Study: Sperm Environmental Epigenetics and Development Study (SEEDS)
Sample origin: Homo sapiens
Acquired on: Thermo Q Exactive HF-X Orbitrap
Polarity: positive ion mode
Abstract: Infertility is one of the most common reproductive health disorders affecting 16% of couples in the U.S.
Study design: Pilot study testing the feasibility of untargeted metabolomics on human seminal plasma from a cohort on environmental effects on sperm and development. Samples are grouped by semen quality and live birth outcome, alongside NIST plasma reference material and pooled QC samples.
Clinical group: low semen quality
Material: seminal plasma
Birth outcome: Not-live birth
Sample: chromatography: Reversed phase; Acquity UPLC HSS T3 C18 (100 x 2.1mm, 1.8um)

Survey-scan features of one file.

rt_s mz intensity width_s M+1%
262 463.5721 1.5e7 5 -
262 247.1288 1.1e7 5 -
262 249.5971 1.1e7 4 -
262 186.1238 1.0e7 4 -
262 522.9131 6.8e6 5 -
262 586.8171 1.8e6 7 -
262 523.5818 1.6e6 8 -
264 391.5471 4.8e6 7 73
264 350.1784 4.8e6 7 45
264 516.7820 4.7e6 5 -
264 84.3807 4.2e6 5 -
264 578.2679 3.4e6 7 62
264 84.3816 2.8e6 5 -
264 355.1664 2.6e6 8 93
264 84.4643 2.1e6 5 -
264 480.5881 1.7e6 5 -
265 433.2285 4.1e6 5 -
265 464.7458 3.2e6 5 55
265 146.1176 2.5e6 4 -
266 449.8879 4.0e6 4 -
266 381.5435 1.7e6 8 49
268 132.0809 2.9e7 4 -
268 130.0652 1.1e7 4 -
268 117.0569 7.1e6 5 -
268 160.0758 7.0e6 4 -
268 91.0543 4.0e6 4 -
269 227.0791 1.3e7 5 -
270 532.2730 1.6e7 4 -
270 266.6398 1.2e7 4 -
270 341.1442 4.0e6 8 -
270 244.0791 3.6e6 9 -
270 385.2556 3.1e6 14 20
271 398.7191 3.5e7 4 -
271 398.9699 3.2e7 4 -
271 475.2513 3.0e7 4 -
271 104.1070 1.6e7 24 -
271 433.8199 1.3e7 4 -
271 458.5212 5.7e6 7 -
271 438.9864 1.7e6 5 -
273 116.0707 2.5e7 4 -
273 314.1239 2.4e7 4 -
273 146.1177 1.7e7 5 -
273 86.0964 1.0e7 5 -
273 433.7095 4.0e6 5 -
274 523.7336 4.6e6 7 -
274 523.9844 4.5e6 7 -
275 86.0964 2.0e7 4 -
275 659.2999 1.0e7 7 26
275 330.1532 1.0e7 5 32
275 157.0836 5.4e6 5 -
275 349.1266 4.3e6 5 -
275 357.1127 2.0e6 8 -
277 343.1609 3.5e7 7 -
277 204.0979 3.1e7 4 -
277 434.2144 3.0e7 5 -
277 124.0394 2.8e7 5 -
277 243.5676 2.4e7 4 15
277 451.1821 1.0e7 4 -
277 99.0553 9.2e6 4 -
277 457.3020 7.8e6 12 23
277 549.2465 6.6e6 5 -
277 156.1020 3.7e6 4 -
277 485.1206 2.9e6 4 -
277 141.1023 2.4e6 7 -
277 96.0444 2.0e6 5 -
277 129.0547 1.6e6 6 -
278 381.1719 9.0e6 4 -
278 239.6857 2.2e6 4 -
278 481.7356 1.9e6 7 -
279 229.1471 1.1e7 11 -
279 569.2710 4.8e6 4 -
279 229.1458 3.4e6 10 -
279 228.9373 2.3e6 8 -
279 635.9152 2.1e6 8 -
279 229.1672 2.1e6 13 -
279 229.1403 1.9e6 5 -
280 86.0964 3.4e7 8 5
280 229.1631 3.1e6 16 -
280 162.9914 2.5e6 128 -
280 273.1184 2.4e6 10 -
280 229.1769 2.3e6 11 -
282 164.9845 2.9e7 23 -
282 549.2462 2.5e7 4 -
282 548.9955 2.5e7 4 59
282 149.0122 2.0e7 11 -
282 229.1481 1.1e7 13 -
282 229.1614 1.0e7 11 9
282 229.1600 8.2e6 11 11
282 479.2841 7.4e6 10 24
282 127.0391 4.0e6 12 -
282 229.1652 2.6e6 9 -
282 70.0652 2.0e6 13 -
282 115.0754 1.8e6 4 -
282 229.3714 1.7e6 16 -
283 562.7651 1.2e7 7 -
283 237.0793 4.0e6 308 -
283 510.2572 1.5e6 5 -
285 518.2097 5.8e6 4 -
285 293.1424 3.3e6 10 -
286 557.5131 1.1e7 5 80
